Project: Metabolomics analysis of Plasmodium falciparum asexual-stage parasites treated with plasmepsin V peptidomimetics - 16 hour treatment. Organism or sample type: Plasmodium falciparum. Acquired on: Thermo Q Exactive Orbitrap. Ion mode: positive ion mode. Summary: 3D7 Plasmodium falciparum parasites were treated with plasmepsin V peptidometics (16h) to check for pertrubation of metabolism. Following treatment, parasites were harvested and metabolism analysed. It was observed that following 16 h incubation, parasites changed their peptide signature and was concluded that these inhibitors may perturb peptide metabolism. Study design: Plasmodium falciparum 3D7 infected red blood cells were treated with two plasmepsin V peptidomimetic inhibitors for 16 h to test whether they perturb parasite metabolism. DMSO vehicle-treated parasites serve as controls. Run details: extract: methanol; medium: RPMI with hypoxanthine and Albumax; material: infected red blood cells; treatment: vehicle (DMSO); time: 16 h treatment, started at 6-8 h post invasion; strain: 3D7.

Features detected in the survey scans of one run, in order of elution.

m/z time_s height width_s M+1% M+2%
754.472 248 2.2e5 8 - -
694.035 249 3.1e5 11 - -
835.523 249 3.0e5 8 - -
715.447 249 2.2e5 7 - -
649.511 250 2.5e5 6 - -
666.530 250 1.7e5 9 - -
754.252 251 3.1e5 9 142 -
747.570 251 3.0e5 8 - -
777.561 251 2.0e5 7 - -
619.289 252 2.5e5 7 - -
90.633 252 2.1e5 17 - -
347.160 252 1.7e5 13 - -
87.624 253 2.8e5 8 - -
727.564 253 2.8e5 31 - -
706.843 253 2.5e5 6 - -
733.615 253 2.4e5 42 - -
686.097 253 1.7e5 6 - -
90.406 253 8.9e4 18 - -
644.406 254 2.6e5 7 - -
779.576 254 2.1e5 6 - -
661.189 255 3.1e5 6 - -
329.149 255 3.0e5 12 - -
660.235 255 2.8e5 7 - -
627.896 255 2.7e5 9 - -
89.618 255 7.5e4 13 - -
724.675 256 2.7e5 16 - -
734.679 256 2.3e5 13 - -
87.063 256 2.2e5 5 - -
700.664 256 2.0e5 5 - -
670.866 257 3.0e5 5 - -
646.519 257 2.9e5 11 - -
660.506 257 2.6e5 11 - -
636.301 257 2.5e5 8 - -
685.985 257 2.1e5 6 - -
648.317 257 2.1e5 7 - -
624.303 257 1.5e5 7 - -
729.683 259 3.1e5 6 - -
300.107 259 2.5e5 6 - -
502.292 259 2.5e5 15 - -
542.322 259 1.9e5 13 - -
210.112 259 1.8e5 6 - -
310.310 259 1.7e5 7 - -
145.122 259 1.6e5 6 - -
89.060 259 8.5e4 11 - -
355.368 259 8.3e4 18 - -
632.204 260 2.9e5 9 - -
450.357 260 1.9e5 11 - -
86.727 260 1.4e5 19 - -
85.026 260 7.8e4 6 - -
568.335 261 2.8e5 19 - -
636.312 261 2.8e5 8 - -
480.212 261 2.7e5 8 - -
627.996 261 2.3e5 8 - -
640.221 261 2.2e5 6 - -
422.325 261 2.0e5 10 - -
511.359 261 1.5e5 11 - -
532.336 261 1.4e5 6 - -
223.096 261 9.5e4 25 - -
743.537 262 1.9e5 13 - -
790.544 262 1.9e5 5 - -
508.376 262 1.8e5 10 - -
230.144 262 1.5e5 6 - -
653.912 263 2.5e5 9 - -
398.326 263 2.5e5 14 - -
480.309 263 2.0e5 15 - -
668.511 263 2.0e5 7 - -
448.341 263 1.6e5 10 - -
336.326 263 8.9e4 12 - -
207.149 263 7.2e4 9 - -
680.628 264 3.0e5 6 - -
430.378 264 2.8e5 18 - -
628.301 264 2.7e5 5 - -
632.493 264 2.4e5 4 - -
90.521 264 2.1e5 12 - -
286.128 264 1.5e5 7 - -
836.536 264 1.4e5 12 - -
644.682 264 6.1e4 8 - -
744.594 265 3.0e5 22 - -
834.523 265 2.4e5 22 - -
764.602 265 1.7e5 25 - -
666.087 265 1.5e5 6 - -
360.323 265 1.3e5 22 - -
494.359 265 1.0e5 9 - -
244.190 265 8.4e4 6 - -
566.319 265 7.9e4 8 - -
87.518 265 6.4e4 4 - -
87.176 266 2.5e5 18 - -
802.684 266 2.1e5 22 - -
510.391 266 1.8e5 16 - -
612.556 266 1.7e5 6 - -
152.070 266 1.6e5 6 - -
178.086 266 1.5e5 18 - -
856.506 266 8.3e4 11 - -
818.710 267 1.6e5 14 - -
405.165 267 1.5e5 9 - -
837.617 267 1.2e5 14 - -
786.519 267 8.4e4 7 - -
540.304 267 2.4e5 12 - -
545.341 267 1.4e5 14 - -
494.324 267 7.6e4 8 - -
161.096 267 5.8e4 6 - -
658.613 268 2.6e5 6 - -
337.116 268 2.3e5 8 - -
796.619 268 2.1e5 7 - -
454.294 268 2.0e5 9 - -
301.118 268 1.8e5 7 - -
829.710 268 1.5e5 11 - -
156.138 268 1.4e5 6 - -
90.066 268 1.1e5 7 - -
496.301 268 7.8e4 11 - -
810.669 268 7.7e4 6 - -
628.492 268 7.3e4 5 - -
89.618 268 6.2e4 15 - -
482.360 269 2.9e5 12 - -
645.408 269 2.7e5 6 - -
690.559 269 2.2e5 17 - -
386.326 269 1.9e5 14 - -
640.404 269 1.7e5 8 - -
790.542 269 1.7e5 45 - -
827.695 269 1.7e5 8 - -
775.539 269 7.1e4 5 - -
252.086 269 6.9e4 6 - -
652.320 269 6.8e4 7 - -
519.325 270 2.9e5 14 - -
355.126 270 1.9e5 5 - -
90.633 270 1.8e5 7 - -
270.097 270 1.6e5 5 - -
87.511 270 1.5e5 8 - -
622.611 270 7.5e4 8 - -
538.519 270 5.9e4 7 - -
90.185 270 5.2e4 17 - -
372.310 271 3.0e5 15 - -
300.107 271 2.8e5 11 - -
240.086 271 2.5e5 8 - -
676.424 271 1.6e5 7 - -
452.313 271 1.2e5 7 - -
86.727 271 1.2e5 8 - -
177.127 271 1.1e5 4 - -
255.113 271 8.2e4 16 - -
677.551 271 6.9e4 6 - -
90.178 271 5.7e4 16 - -
86.839 271 4.4e4 6 - -
746.612 272 2.0e5 14 - -
482.324 272 1.8e5 11 - -
479.201 272 1.3e5 5 - -
645.504 272 1.3e5 6 - -
496.377 272 8.8e4 6 - -
646.612 273 2.3e5 49 - -
400.244 273 6.3e4 13 - -
269.128 274 1.6e5 7 - -
155.106 274 7.7e4 7 - -
92.851 274 5.1e4 12 - -
839.694 275 2.9e5 25 - -
391.283 275 2.0e5 187 - -
87.063 275 1.3e5 6 - -
761.512 275 8.1e4 11 - -
788.513 275 7.6e4 7 - -
630.617 275 7.3e4 11 - -
468.343 275 7.1e4 10 - -
154.086 276 1.8e5 7 - -
215.102 276 1.5e5 4 - -
90.744 276 7.1e4 25 - -
843.728 277 2.8e5 134 - -
220.058 277 1.7e5 14 - -
728.564 277 1.6e5 6 - -
528.233 277 1.1e5 7 - -
464.835 277 1.1e5 8 - -
90.406 277 7.4e4 18 - -
331.253 278 3.0e5 6 - -
833.649 278 2.6e5 20 - -
87.624 278 1.7e5 7 - -
173.117 278 7.0e4 6 - -
85.064 278 5.8e4 6 - -
331.755 279 2.4e5 6 - -
224.091 279 2.4e5 6 - -
846.556 279 6.7e4 9 - -
240.086 279 2.9e5 5 - -
200.092 279 2.7e5 5 - -
173.081 279 2.7e5 4 - -
172.133 279 2.6e5 10 - -
344.227 279 2.6e5 4 - -
283.175 279 2.5e5 4 - -
196.097 279 1.9e5 7 - -
464.334 279 1.9e5 13 - -
171.101 279 1.7e5 4 - -
135.101 279 1.6e5 5 - -
113.334 279 1.5e5 4 - -
87.518 279 1.2e5 15 - -
183.101 279 9.4e4 3 - -
165.113 279 7.2e4 6 - -
185.117 279 5.9e4 9 - -
473.340 280 2.7e5 6 60 -
789.676 280 2.5e5 55 - -
615.178 280 2.1e5 7 36 -
100.112 280 9.2e4 10 - -
720.596 280 6.3e4 8 - -
174.112 280 6.0e4 9 - -
259.165 281 2.1e5 8 - -
647.615 281 1.2e5 10 - -
129.957 282 2.0e5 159 - -
836.536 282 1.1e5 21 - -
226.180 282 1.1e5 3 - -
227.152 282 1.0e5 10 - -
310.310 282 9.9e4 7 - -
252.084 282 8.7e4 4 - -
178.086 282 8.7e4 4 - -
355.368 282 8.5e4 3 - -
779.576 283 1.2e5 33 - -
823.560 283 8.9e4 6 - -
124.087 283 7.9e4 7 - -
318.883 283 4.2e4 20 - -
146.081 283 3.4e4 6 - -
697.522 284 2.1e5 13 - -
209.165 284 2.0e5 14 - -
413.859 284 1.7e5 54 - -
621.856 284 1.6e5 10 - -
717.524 284 9.4e4 20 - -
90.744 284 7.5e4 10 - -
212.149 285 1.2e5 16 - -
760.796 285 1.0e5 6 - -
128.963 285 9.2e4 9 - -
630.617 286 1.4e5 44 - -
250.118 286 1.1e5 5 - -
175.119 286 7.9e4 7 - -
87.511 286 7.3e4 11 - -
360.255 287 3.1e5 12 51 -
90.521 287 1.0e5 18 - -
128.969 287 9.2e4 7 - -
743.537 287 8.5e4 9 - -
957.783 287 7.8e4 8 - -
87.518 287 7.3e4 8 - -
838.553 287 6.9e4 15 - -
773.648 287 6.7e4 7 - -
156.138 287 5.6e4 7 - -
794.607 288 9.0e4 10 - -
114.091 288 8.1e4 13 - -
466.842 288 7.6e4 15 - -
128.070 288 7.4e4 8 - -
235.921 289 1.1e5 123 - -
612.555 289 1.0e5 9 - -
633.850 289 9.7e4 19 - -
538.519 289 7.8e4 15 - -
790.684 289 4.5e4 36 - -
87.735 289 4.5e4 27 - -
340.902 289 4.2e4 8 - -
796.621 290 9.8e4 9 - -
788.530 290 6.0e4 12 - -
128.966 290 3.4e4 10 - -
527.886 291 1.3e5 94 - -
811.799 291 9.4e4 6 - -
638.570 291 7.8e4 7 - -
188.032 291 6.7e4 14 - -
692.521 291 6.3e4 9 - -
166.050 292 2.9e5 38 - -
268.190 292 1.2e5 12 - -
385.346 292 7.1e4 16 - -
148.039 292 6.3e4 20 - -
831.701 292 5.7e4 8 - -
155.081 292 3.6e4 31 - -
194.117 292 2.0e5 70 - -
160.097 292 7.4e4 5 - -
104.070 292 3.4e4 17 - -
650.640 293 2.4e5 60 - -
946.793 293 2.2e5 175 - -
590.856 293 1.6e5 62 - -
792.554 293 8.9e4 13 - -
592.798 293 8.9e4 8 - -
537.874 293 8.5e4 5 - -
801.813 293 7.6e4 11 - -
791.543 293 7.3e4 10 - -
190.107 293 6.7e4 4 - -
571.848 293 5.8e4 7 - -
435.855 293 3.7e4 7 - -
508.846 294 2.7e5 157 - -
118.086 294 2.5e5 45 - -
404.387 294 2.0e5 13 - -
813.619 294 1.6e5 9 - -
90.633 294 1.2e5 6 - -
224.128 294 7.2e4 12 - -
357.282 294 6.7e4 6 - -
90.744 294 6.5e4 11 - -
166.975 294 6.1e4 5 - -
828.701 294 3.6e4 10 - -
636.791 295 1.2e5 89 - -
256.059 295 1.0e5 23 - -
622.612 295 9.3e4 39 - -
275.913 295 8.1e4 90 - -
623.615 295 6.3e4 15 - -
239.089 295 3.5e4 11 - -
744.541 296 2.2e5 7 - -
297.921 296 1.1e5 17 - -
990.756 296 1.1e5 14 - -
128.943 296 9.3e4 42 - -
755.576 296 5.9e4 7 - -
739.505 296 5.0e4 6 - -
471.352 297 1.7e5 54 - -
829.714 297 1.1e5 91 - -
383.330 297 1.0e5 29 - -
128.969 297 9.5e4 11 - -
651.645 298 9.5e4 19 - -
128.962 298 8.4e4 13 - -
506.874 299 7.5e4 9 - -
779.832 299 6.4e4 7 - -
749.527 299 6.3e4 8 - -
171.149 300 9.4e4 36 - -
86.952 300 7.6e4 8 - -
475.873 300 5.9e4 12 - -
288.289 300 5.7e4 7 - -
424.342 300 5.7e4 12 - -
566.549 300 5.3e4 18 - -
831.699 300 5.1e4 8 - -
156.077 300 4.9e4 22 - -
759.320 300 4.9e4 13 - -
685.828 301 1.2e5 127 - -
128.963 301 8.2e4 10 - -
170.950 301 5.9e4 8 - -
517.865 301 5.9e4 10 - -
300.289 302 1.0e5 32 - -
748.620 302 8.6e4 21 36 -
87.624 302 8.4e4 10 - -
781.598 302 7.9e4 10 - -
830.711 302 6.6e4 6 - -
381.903 303 9.1e4 13 - -
87.400 303 9.1e4 8 - -
755.573 303 8.3e4 5 - -
497.855 303 5.7e4 11 - -
472.357 303 5.5e4 15 - -
840.570 303 5.4e4 10 - -
674.642 303 5.1e4 16 - -
435.855 304 6.1e4 12 - -
236.922 305 6.5e4 18 - -
340.860 305 3.8e4 25 - -
296.900 305 3.5e4 12 - -
130.958 305 9.8e4 124 - -
465.886 305 6.5e4 9 - -
269.099 305 6.3e4 12 - -
145.097 305 4.5e4 8 - -
842.800 306 1.7e5 173 - -
528.854 306 5.7e4 15 - -
804.756 306 4.0e4 13 - -
173.078 307 1.4e5 54 - -
186.124 307 1.1e5 35 - -
802.568 307 5.9e4 9 - -
86.952 307 5.6e4 8 - -
405.199 307 5.2e4 11 - -
403.885 307 5.1e4 16 - -
791.552 307 4.7e4 8 - -
168.123 308 1.2e5 77 - -
549.868 308 7.9e4 21 - -
90.744 308 5.6e4 7 - -
727.561 308 5.0e4 18 - -
718.832 308 4.5e4 9 - -
486.837 309 2.7e5 124 - -
163.123 309 1.7e5 14 12 -
398.884 309 1.3e5 165 - -
106.971 309 1.1e5 128 - -
559.855 309 8.6e4 9 - -
948.771 309 5.5e4 7 - -
341.885 310 9.2e4 71 - -
748.577 310 7.5e4 9 - -
495.883 310 7.0e4 10 - -
631.621 310 5.9e4 14 - -
539.847 310 5.2e4 7 - -
856.504 310 4.4e4 15 - -
87.400 311 6.6e4 5 - -
90.744 311 5.6e4 19 - -
87.518 311 5.0e4 5 - -
744.544 312 1.8e5 31 - -
268.104 312 1.1e5 48 - -
537.874 312 1.1e5 11 - -
212.033 312 9.3e4 35 - -
87.624 312 7.6e4 22 - -
236.180 312 7.3e4 6 - -
717.329 312 5.4e4 8 - -
1178.732 312 4.4e4 12 - -
298.097 312 4.3e4 10 - -
692.520 312 3.9e4 12 - -
780.591 313 1.8e5 48 - -
128.935 314 1.0e5 8 - -
1021.756 314 9.4e4 19 - -
717.831 314 8.6e4 35 - -
1063.747 314 5.0e4 16 - -
790.320 314 4.4e4 6 - -
1189.724 314 4.4e4 9 - -
158.154 314 4.2e4 8 - -
249.184 315 2.5e5 190 - -
758.819 315 1.7e5 166 - -
663.847 315 1.6e5 142 - -
705.837 315 1.5e5 172 - -
87.400 315 5.9e4 7 - -
672.623 315 5.6e4 9 - -
528.888 316 7.6e4 7 - -
177.091 316 6.8e4 6 - -
276.914 316 5.6e4 9 - -
859.658 316 4.9e4 23 - -
676.810 317 1.9e5 174 - -
720.774 317 5.9e4 10 - -
274.898 317 4.8e4 109 - -
796.521 317 3.8e4 9 - -
727.819 318 1.2e5 135 - -
